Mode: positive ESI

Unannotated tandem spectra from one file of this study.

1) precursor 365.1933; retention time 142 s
(129.1020 39);
(262.1547 100);
(280.1659 62)

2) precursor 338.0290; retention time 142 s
(291.0346 35);
(292.0349 3);
(299.0212 15);
(300.0208 3);
(303.0491 50);
(304.0524 8);
(312.0497 4);
(330.0420 100);
(331.0417 14);
(332.0392 3);
(333.0445 4);
(338.0290 15)

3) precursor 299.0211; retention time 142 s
(291.0346 100);
(292.0349 7);
(299.0212 42)

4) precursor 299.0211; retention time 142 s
(79.0216 100);
(85.0287 97);
(197.9741 86);
(215.9842 67)

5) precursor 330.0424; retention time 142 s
(79.0217 91);
(92.0272 26);
(291.0340 100);
(303.0486 48)

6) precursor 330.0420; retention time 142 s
(291.0346 35);
(292.0349 3);
(299.0212 15);
(300.0208 3);
(312.0497 4);
(330.0420 100)

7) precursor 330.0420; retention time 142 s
(79.0216 84);
(97.0286 24);
(261.0339 19);
(291.0351 100);
(303.0493 57)

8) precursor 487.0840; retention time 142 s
(325.0322 10);
(487.0839 100)

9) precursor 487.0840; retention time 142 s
(92.0284 41);
(487.0848 100)

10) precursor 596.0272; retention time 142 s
(291.0346 7);
(299.0212 3);
(303.0491 10);
(330.0420 21);
(331.0414 3);
(338.0290 3);
(465.1021 100);
(466.1056 23);
(467.1076 5);
(484.0757 3);
(487.0840 15);
(488.0875 4);
(596.0272 3)

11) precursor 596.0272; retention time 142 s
(374.9792 37);
(391.9824 88);
(518.0128 100)

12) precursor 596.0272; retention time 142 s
(391.9814 77);
(518.0127 100)
